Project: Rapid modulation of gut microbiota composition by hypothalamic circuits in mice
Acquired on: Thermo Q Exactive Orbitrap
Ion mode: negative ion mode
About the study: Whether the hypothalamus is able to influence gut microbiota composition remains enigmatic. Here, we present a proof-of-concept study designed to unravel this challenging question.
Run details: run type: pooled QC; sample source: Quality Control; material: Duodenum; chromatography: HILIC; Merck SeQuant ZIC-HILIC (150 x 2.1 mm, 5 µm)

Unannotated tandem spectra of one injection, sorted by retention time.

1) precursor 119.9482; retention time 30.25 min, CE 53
strong (>30%): 61.988

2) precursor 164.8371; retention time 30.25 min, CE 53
strong (>30%): 61.988 164.837
medium (5-30%): 50.906 107.080 155.055

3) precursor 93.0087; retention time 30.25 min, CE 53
strong (>30%): 65.015 65.999 93.010
medium (5-30%): 64.007 82.103

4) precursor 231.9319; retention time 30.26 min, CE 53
strong (>30%): 61.988
medium (5-30%): 91.989 99.927
weak (<5%): 52.021 67.921

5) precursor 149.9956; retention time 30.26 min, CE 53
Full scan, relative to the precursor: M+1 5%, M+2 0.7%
strong (>30%): 55.186 55.958 61.780 65.640 67.172 69.918 78.398 87.673 91.994 137.574 138.489

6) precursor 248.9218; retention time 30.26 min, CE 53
strong (>30%): 61.988 99.927
medium (5-30%): 83.881 88.952 91.994 195.093 237.755

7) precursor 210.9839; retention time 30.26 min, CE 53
strong (>30%): 68.996 88.015 91.992 110.012 144.036 162.923

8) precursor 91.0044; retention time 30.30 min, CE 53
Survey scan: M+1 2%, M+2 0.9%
strong (>30%): 50.349 52.967

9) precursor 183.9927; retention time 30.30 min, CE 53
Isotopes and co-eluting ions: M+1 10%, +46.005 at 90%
strong (>30%): 68.996 69.999
medium (5-30%): 112.987 113.990
weak (<5%): 91.990 120.115

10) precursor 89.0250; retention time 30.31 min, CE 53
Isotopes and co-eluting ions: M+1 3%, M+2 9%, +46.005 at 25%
strong (>30%): 89.025
medium (5-30%): 72.384 75.435

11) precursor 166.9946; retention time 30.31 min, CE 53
strong (>30%): 68.996
medium (5-30%): 66.936 91.988 91.994

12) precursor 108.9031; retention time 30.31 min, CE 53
strong (>30%): 51.443 67.539 68.095 76.035 78.535 91.992

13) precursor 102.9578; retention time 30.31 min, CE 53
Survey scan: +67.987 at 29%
strong (>30%): 59.014 60.079 61.988 91.992

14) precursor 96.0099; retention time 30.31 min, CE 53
strong (>30%): 50.003 68.014
medium (5-30%): 58.683 68.359 84.312 96.010

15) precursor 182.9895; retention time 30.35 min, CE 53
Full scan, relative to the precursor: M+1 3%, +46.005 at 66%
strong (>30%): 68.996
medium (5-30%): 112.987

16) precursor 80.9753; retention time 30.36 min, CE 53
strong (>30%): 63.566 70.180 71.700

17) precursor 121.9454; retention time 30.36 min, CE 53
strong (>30%): 61.988
weak (<5%): 63.921 63.993 91.992

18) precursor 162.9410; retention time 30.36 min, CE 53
strong (>30%): 61.988
medium (5-30%): 91.993
weak (<5%): 55.054 118.994

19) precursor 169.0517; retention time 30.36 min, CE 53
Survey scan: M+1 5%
strong (>30%): 83.015 85.031 103.862 167.098 169.053

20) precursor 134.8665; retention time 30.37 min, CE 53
strong (>30%): 92.026 134.867
medium (5-30%): 65.015 66.009 71.013 91.992 98.969 99.927 117.044

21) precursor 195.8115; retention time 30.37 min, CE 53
strong (>30%): 61.988 160.844 195.812
medium (5-30%): 91.989 110.087 128.141 184.015

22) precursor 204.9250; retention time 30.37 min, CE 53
strong (>30%): 61.988
medium (5-30%): 53.377 70.473 79.958 91.993 157.473 159.622
weak (<5%): 59.686

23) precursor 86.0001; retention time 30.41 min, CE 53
strong (>30%): 86.000
weak (<5%): 52.134 52.154 55.259 59.215 63.527 65.106 68.843 70.992

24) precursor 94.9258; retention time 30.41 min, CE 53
strong (>30%): 76.823 91.992 94.926
medium (5-30%): 67.592 73.083 75.134

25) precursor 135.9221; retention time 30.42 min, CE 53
strong (>30%): 61.988
medium (5-30%): 63.864 71.141
weak (<5%): 54.751 57.013

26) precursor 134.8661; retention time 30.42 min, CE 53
strong (>30%): 92.026 134.867
medium (5-30%): 65.015 91.989 99.927 116.998

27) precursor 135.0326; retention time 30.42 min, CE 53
strong (>30%): 65.015 91.991 92.026 99.927 135.032
medium (5-30%): 92.032

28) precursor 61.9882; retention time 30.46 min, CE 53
strong (>30%): 61.988

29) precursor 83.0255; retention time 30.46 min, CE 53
strong (>30%): 83.026

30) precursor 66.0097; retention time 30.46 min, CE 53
strong (>30%): 66.010
weak (<5%): 51.983

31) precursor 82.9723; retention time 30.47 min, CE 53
strong (>30%): 53.277

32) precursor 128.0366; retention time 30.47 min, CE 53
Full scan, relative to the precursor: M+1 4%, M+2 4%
strong (>30%): 57.987 58.041 70.968 128.037

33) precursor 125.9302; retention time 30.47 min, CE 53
strong (>30%): 65.999 91.992 125.930
medium (5-30%): 50.690 62.138 64.584 70.827

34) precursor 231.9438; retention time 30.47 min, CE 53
strong (>30%): 61.988
medium (5-30%): 91.991 99.927 124.055 214.850
weak (<5%): 55.964 74.934 75.035

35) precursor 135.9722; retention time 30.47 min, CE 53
strong (>30%): 61.988
medium (5-30%): 91.993 135.972
weak (<5%): 54.039 100.066

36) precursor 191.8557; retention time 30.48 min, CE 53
strong (>30%): 61.988
medium (5-30%): 91.990 92.999 145.864 151.046 163.874

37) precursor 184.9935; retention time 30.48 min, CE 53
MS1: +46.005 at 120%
strong (>30%): 68.996
medium (5-30%): 50.972 61.989 91.990 114.992 176.221

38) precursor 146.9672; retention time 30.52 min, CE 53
strong (>30%): 61.988

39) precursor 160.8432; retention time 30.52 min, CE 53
strong (>30%): 160.843
weak (<5%): 91.988 91.993 93.091

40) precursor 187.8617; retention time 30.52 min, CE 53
strong (>30%): 61.988 141.869 159.880
medium (5-30%): 187.862
weak (<5%): 89.922 91.990 130.116 136.087

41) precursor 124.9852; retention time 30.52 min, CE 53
strong (>30%): 61.988
medium (5-30%): 91.992 96.962 122.064
weak (<5%): 53.050 109.080

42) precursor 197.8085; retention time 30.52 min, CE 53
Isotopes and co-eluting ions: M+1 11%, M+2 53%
strong (>30%): 61.988 160.843 162.840
medium (5-30%): 68.996 139.901 175.894 197.810

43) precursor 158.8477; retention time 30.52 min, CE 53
strong (>30%): 68.996 92.013 151.996 158.848

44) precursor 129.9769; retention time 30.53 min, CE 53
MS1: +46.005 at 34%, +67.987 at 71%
strong (>30%): 61.988
medium (5-30%): 54.924 87.018 91.991 106.021

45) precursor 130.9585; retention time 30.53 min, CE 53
strong (>30%): 67.378 72.226 74.899 78.682 81.190 84.317 86.521 86.941 96.505 99.251 127.126

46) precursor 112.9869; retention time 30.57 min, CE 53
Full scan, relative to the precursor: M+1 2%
strong (>30%): 68.996
weak (<5%): 112.987

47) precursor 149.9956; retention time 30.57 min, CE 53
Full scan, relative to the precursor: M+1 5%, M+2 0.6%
strong (>30%): 106.006 149.996
medium (5-30%): 54.404 60.300 61.856 69.331 87.527 89.781 95.219 131.574

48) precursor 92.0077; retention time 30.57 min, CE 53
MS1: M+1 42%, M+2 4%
strong (>30%): 61.378 74.314 80.556

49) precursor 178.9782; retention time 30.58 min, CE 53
strong (>30%): 84.991
medium (5-30%): 54.009 62.976 114.126

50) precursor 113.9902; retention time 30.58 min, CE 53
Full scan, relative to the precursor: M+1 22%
strong (>30%): 68.996 69.999
medium (5-30%): 52.417 74.351 79.108 100.426

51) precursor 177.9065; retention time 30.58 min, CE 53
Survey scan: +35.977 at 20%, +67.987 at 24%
strong (>30%): 61.988
medium (5-30%): 53.999 57.994 75.010 87.985 91.990 95.131 95.942 138.903
